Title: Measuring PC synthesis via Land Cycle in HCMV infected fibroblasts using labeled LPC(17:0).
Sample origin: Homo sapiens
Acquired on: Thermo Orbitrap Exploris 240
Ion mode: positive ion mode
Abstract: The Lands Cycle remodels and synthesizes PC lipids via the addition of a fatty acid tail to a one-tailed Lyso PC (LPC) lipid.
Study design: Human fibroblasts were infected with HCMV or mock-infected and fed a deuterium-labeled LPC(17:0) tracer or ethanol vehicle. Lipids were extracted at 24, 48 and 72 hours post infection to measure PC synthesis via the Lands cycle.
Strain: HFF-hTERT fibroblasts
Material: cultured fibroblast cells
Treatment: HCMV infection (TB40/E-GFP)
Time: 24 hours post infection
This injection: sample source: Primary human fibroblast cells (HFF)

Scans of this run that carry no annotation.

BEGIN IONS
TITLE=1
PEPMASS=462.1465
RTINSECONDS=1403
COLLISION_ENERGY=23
79.010 977
91.939 999
94.087 780
124.982 760
159.117 901
257.007 953
END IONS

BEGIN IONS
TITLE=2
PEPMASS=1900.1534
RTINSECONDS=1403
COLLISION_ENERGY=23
209.841 894
212.395 853
220.186 999
222.795 780
226.797 900
231.623 949
243.109 787
427.200 839
473.395 981
581.698 919
775.229 918
1384.018 917
1416.663 965
END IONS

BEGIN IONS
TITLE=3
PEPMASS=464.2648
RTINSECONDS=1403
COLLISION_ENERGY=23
68.925 838
69.103 939
74.937 819
81.876 833
104.950 999
284.852 772
END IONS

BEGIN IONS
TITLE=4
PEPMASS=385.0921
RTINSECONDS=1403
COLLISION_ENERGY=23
57.063 101
72.908 90
102.989 105
153.925 116
385.092 999
END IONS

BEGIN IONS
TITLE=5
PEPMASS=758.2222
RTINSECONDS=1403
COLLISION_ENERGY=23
107.967 52
149.045 90
167.056 76
221.086 164
225.043 145
239.096 161
246.910 36
281.051 351
295.103 46
299.062 999
335.832 40
341.018 109
344.978 38
353.072 44
355.070 362
359.029 279
415.037 381
429.089 555
503.107 503
531.547 43
563.073 42
631.583 37
758.222 64
END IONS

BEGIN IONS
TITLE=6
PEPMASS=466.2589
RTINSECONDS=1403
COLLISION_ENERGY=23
50.569 880
52.274 859
125.864 928
127.899 999
183.649 837
END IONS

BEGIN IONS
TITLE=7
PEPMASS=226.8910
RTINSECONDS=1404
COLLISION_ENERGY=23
70.078 615
89.875 693
90.097 577
108.983 592
114.153 597
208.118 623
226.891 999
END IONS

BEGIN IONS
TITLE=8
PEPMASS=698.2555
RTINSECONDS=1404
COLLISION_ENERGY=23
90.013 618
98.012 508
239.095 625
295.103 999
335.385 599
369.123 918
493.592 589
572.938 583
END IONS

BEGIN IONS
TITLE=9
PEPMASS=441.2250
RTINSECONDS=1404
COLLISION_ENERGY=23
75.065 39
121.120 39
441.224 999
END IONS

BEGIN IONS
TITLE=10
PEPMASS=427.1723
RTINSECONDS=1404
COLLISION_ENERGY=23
83.006 231
265.939 205
283.037 245
427.172 999
END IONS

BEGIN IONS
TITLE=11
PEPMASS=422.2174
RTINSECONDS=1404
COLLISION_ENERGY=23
52.570 867
53.537 809
75.300 999
95.822 830
100.202 838
104.308 967
135.068 984
318.356 993
398.954 793
END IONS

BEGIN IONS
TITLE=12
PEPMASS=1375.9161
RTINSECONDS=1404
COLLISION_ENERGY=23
163.074 788
262.138 835
265.872 817
355.981 858
568.875 936
701.874 963
797.768 889
941.655 999
1155.816 879
END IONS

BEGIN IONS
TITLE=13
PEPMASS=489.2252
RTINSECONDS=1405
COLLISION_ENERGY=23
80.999 62
85.033 63
102.074 71
187.825 78
220.009 74
418.995 132
489.224 999
END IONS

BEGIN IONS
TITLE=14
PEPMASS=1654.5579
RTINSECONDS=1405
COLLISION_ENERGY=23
183.180 515
202.089 999
391.312 562
656.242 672
671.149 622
963.802 596
979.151 634
END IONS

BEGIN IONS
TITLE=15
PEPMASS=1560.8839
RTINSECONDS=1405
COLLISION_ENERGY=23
168.354 800
197.958 779
199.486 853
215.180 968
247.957 861
260.960 847
274.604 739
287.542 852
352.154 872
389.545 840
530.139 797
717.783 845
774.935 812
1298.746 999
END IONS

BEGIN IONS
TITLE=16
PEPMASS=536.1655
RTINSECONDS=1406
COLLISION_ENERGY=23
58.943 344
74.907 294
163.867 321
203.071 292
281.051 539
299.062 999
332.724 300
339.723 297
415.037 762
446.749 337
END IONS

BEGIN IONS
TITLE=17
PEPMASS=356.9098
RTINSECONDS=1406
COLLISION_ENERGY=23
81.080 666
139.847 677
177.034 862
263.200 786
287.006 999
END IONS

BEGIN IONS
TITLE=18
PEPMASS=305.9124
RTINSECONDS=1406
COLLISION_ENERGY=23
51.771 201
54.809 221
63.713 238
75.571 238
75.824 219
92.086 203
121.232 206
128.330 206
142.291 207
202.690 207
203.085 999
END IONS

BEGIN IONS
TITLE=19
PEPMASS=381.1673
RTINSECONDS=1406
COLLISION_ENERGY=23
105.037 67
150.858 71
202.066 103
338.841 66
381.168 999
END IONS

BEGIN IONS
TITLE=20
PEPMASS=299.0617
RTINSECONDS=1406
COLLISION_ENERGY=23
61.087 718
117.007 836
151.079 826
189.771 710
256.044 832
299.062 999
END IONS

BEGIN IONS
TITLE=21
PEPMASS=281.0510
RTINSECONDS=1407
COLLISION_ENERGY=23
121.882 582
197.768 629
228.938 588
281.052 999
END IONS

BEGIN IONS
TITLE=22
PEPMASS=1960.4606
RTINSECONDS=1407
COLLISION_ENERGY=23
210.782 910
418.267 862
433.447 869
563.839 999
668.373 893
687.065 939
753.330 956
1720.385 907
1722.272 926
END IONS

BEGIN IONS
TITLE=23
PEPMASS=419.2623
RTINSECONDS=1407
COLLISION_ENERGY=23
202.089 999
246.289 579
264.330 561
319.347 636
340.997 609
END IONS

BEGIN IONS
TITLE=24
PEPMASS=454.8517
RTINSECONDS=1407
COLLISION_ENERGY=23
58.990 893
61.952 999
65.046 922
159.119 918
171.811 873
END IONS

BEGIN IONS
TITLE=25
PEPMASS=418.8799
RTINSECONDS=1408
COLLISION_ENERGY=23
75.012 173
91.991 184
112.074 184
119.985 194
137.941 204
166.076 205
203.086 999
263.112 188
282.906 220
350.893 332
397.120 193
END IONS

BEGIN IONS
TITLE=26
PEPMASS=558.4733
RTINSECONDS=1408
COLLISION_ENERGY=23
79.003 997
82.962 773
135.834 870
165.062 808
181.214 932
194.772 890
199.017 815
542.489 999
END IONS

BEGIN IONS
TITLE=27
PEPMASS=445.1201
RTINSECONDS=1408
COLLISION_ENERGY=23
149.027 500
151.063 562
152.832 501
257.247 531
278.030 644
341.846 591
359.027 999
END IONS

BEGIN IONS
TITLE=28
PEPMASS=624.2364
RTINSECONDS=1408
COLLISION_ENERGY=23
75.034 556
141.103 489
222.013 575
234.235 549
235.775 615
236.897 512
239.095 999
253.297 490
295.103 840
437.987 537
END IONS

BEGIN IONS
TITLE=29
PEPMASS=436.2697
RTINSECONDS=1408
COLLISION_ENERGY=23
73.000 999
134.968 925
258.829 857
344.763 799
END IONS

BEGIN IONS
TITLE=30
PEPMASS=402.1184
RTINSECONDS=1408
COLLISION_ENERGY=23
174.944 836
207.953 816
214.859 999
225.967 908
END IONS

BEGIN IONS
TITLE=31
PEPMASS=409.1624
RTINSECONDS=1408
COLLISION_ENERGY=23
149.121 268
205.762 243
282.906 304
309.047 291
392.831 260
404.348 250
409.161 999
END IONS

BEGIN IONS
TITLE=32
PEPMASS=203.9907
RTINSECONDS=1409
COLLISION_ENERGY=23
110.140 172
203.991 999
END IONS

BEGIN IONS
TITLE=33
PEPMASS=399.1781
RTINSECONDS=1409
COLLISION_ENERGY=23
51.074 24
59.094 27
60.125 25
62.588 27
64.450 24
66.435 22
87.816 29
103.485 25
103.669 22
111.278 21
256.898 22
399.178 999
END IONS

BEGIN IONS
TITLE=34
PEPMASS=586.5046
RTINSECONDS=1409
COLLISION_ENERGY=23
75.353 999
83.768 965
114.911 900
172.442 911
249.795 863
311.270 877
438.574 851
END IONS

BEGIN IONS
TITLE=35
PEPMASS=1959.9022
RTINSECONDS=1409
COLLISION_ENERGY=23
191.576 560
193.998 584
196.078 630
202.089 999
202.131 673
257.469 583
318.053 690
713.121 714
826.036 723
1241.104 602
END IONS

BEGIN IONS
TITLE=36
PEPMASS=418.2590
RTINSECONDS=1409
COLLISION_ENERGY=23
76.000 786
87.997 797
96.967 698
134.983 688
136.962 735
164.061 713
182.195 713
255.882 798
282.904 837
286.897 709
350.892 999
END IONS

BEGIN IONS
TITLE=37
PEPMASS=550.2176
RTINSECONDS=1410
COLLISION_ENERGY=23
75.979 555
202.089 999
236.063 571
241.862 526
454.752 507
472.407 592
END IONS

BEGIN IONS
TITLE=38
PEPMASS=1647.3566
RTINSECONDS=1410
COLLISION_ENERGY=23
164.627 574
175.260 701
202.089 999
224.682 617
268.100 591
504.983 572
607.934 678
708.804 661
769.236 694
823.367 629
1134.236 746
1420.386 684
END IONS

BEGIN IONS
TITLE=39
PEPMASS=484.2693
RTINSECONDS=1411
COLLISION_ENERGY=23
62.891 501
62.898 449
68.950 412
73.061 399
122.891 475
156.940 462
172.918 515
181.825 405
231.886 408
253.885 409
313.146 474
469.471 483
484.274 999
END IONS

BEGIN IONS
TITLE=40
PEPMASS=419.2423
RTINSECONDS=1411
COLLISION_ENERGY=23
90.977 957
134.107 999
151.131 902
193.988 861
END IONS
